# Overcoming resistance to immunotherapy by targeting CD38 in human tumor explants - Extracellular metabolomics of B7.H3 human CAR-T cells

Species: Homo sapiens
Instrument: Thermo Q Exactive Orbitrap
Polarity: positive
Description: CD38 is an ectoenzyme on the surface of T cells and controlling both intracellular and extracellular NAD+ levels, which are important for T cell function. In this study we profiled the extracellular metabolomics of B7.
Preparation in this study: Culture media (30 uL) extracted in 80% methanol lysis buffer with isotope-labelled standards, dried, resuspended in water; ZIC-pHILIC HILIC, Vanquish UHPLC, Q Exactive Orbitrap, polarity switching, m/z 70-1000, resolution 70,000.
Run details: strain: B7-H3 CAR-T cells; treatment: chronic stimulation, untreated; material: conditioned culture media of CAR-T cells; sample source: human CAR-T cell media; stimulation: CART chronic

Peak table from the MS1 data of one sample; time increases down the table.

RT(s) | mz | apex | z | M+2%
157 | 213.123 | 2.7e6 | - | -
157 | 228.087 | 1.2e6 | - | -
157 | 138.066 | 1.2e6 | - | -
157 | 138.091 | 9.9e5 | - | -
157 | 188.128 | 7.6e5 | - | -
157 | 325.085 | 6.2e5 | - | -
157 | 112.112 | 5.7e5 | - | -
157 | 182.081 | 5.2e5 | - | -
157 | 243.106 | 4.9e5 | - | -
157 | 247.108 | 4.4e5 | - | -
157 | 157.072 | 4.3e5 | - | -
157 | 271.042 | 4.1e5 | - | -
157 | 218.103 | 3.6e5 | - | -
157 | 257.064 | 3.6e5 | - | -
157 | 285.108 | 3.3e5 | - | -
158 | 197.092 | 1.6e6 | 1 | -
158 | 297.108 | 9.1e5 | - | -
158 | 208.097 | 7.6e5 | - | -
158 | 110.060 | 7.3e5 | - | -
158 | 239.049 | 7.2e5 | - | -
158 | 117.066 | 4.5e5 | - | -
158 | 218.139 | 4.2e5 | - | -
158 | 172.060 | 3.6e5 | - | -
158 | 156.057 | 3.4e5 | - | -
158 | 129.066 | 3.3e5 | - | -
159 | 202.108 | 3.2e6 | - | -
159 | 116.017 | 1.2e6 | - | -
159 | 137.107 | 8.8e5 | - | -
159 | 182.045 | 6.6e5 | - | -
159 | 255.098 | 5.6e5 | - | -
159 | 195.113 | 3.4e5 | - | -
160 | 133.086 | 5.2e5 | - | -
160 | 113.035 | 3.9e5 | - | -
161 | 100.076 | 1.6e6 | - | -
161 | 130.086 | 1.1e6 | - | -
161 | 157.170 | 6.9e5 | - | -
161 | 147.055 | 6.9e5 | - | -
162 | 199.144 | 1.7e6 | 1 | -
162 | 89.060 | 1.2e6 | - | -
162 | 323.106 | 8.0e5 | - | -
162 | 256.082 | 6.3e5 | - | -
162 | 152.047 | 5.3e5 | - | -
162 | 174.113 | 5.0e5 | - | -
162 | 230.066 | 3.8e5 | - | -
163 | 183.077 | 2.6e6 | - | -
163 | 183.113 | 2.3e6 | - | -
163 | 185.129 | 1.5e6 | 1 | -
163 | 153.066 | 1.5e6 | - | -
163 | 76.039 | 1.2e6 | - | -
163 | 260.186 | 1.0e6 | - | -
163 | 283.092 | 9.3e5 | - | -
163 | 257.113 | 7.4e5 | - | -
163 | 194.092 | 7.4e5 | - | -
163 | 156.058 | 5.6e5 | - | -
163 | 198.076 | 5.5e5 | - | -
163 | 142.123 | 4.1e5 | - | -
163 | 238.045 | 3.4e5 | - | -
165 | 211.108 | 3.2e6 | 1 | -
165 | 170.045 | 2.9e6 | - | -
165 | 251.103 | 2.2e6 | - | -
165 | 146.045 | 9.3e5 | - | -
165 | 104.107 | 9.3e5 | - | -
165 | 168.138 | 5.2e5 | - | -
165 | 112.076 | 4.3e5 | - | -
165 | 258.080 | 4.2e5 | - | -
165 | 110.024 | 3.7e5 | - | -
165 | 203.111 | 3.4e5 | - | -
165 | 166.089 | 3.2e5 | - | -
166 | 169.097 | 3.4e6 | - | -
166 | 215.103 | 2.3e6 | 1 | -
166 | 139.050 | 8.2e5 | - | -
166 | 266.114 | 6.9e5 | - | -
166 | 206.103 | 6.7e5 | - | -
166 | 200.092 | 6.2e5 | - | -
166 | 131.082 | 4.7e5 | - | -
166 | 150.103 | 4.7e5 | - | -
166 | 242.284 | 3.8e5 | - | -
166 | 184.084 | 3.3e5 | - | -
166 | 245.100 | 3.2e5 | - | -
167 | 214.071 | 1.6e6 | - | -
167 | 177.114 | 3.5e5 | - | -
167 | 209.129 | 3.4e5 | - | -
168 | 298.097 | 1.3e6 | - | -
168 | 250.092 | 3.9e5 | - | -
169 | 156.071 | 5.5e5 | - | -
169 | 210.076 | 4.9e5 | - | -
169 | 170.101 | 3.9e5 | - | -
169 | 166.104 | 3.7e5 | - | -
170 | 154.098 | 3.2e6 | 1 | -
170 | 188.055 | 1.9e6 | - | -
170 | 181.109 | 1.3e6 | - | -
170 | 221.092 | 1.2e6 | - | -
170 | 161.071 | 1.1e6 | - | -
170 | 289.118 | 4.3e5 | - | -
170 | 138.074 | 3.9e5 | - | -
172 | 202.180 | 3.1e6 | 1 | -
172 | 182.093 | 1.1e6 | - | -
172 | 139.039 | 1.1e6 | - | -
172 | 206.066 | 9.4e5 | - | -
172 | 228.048 | 7.1e5 | - | -
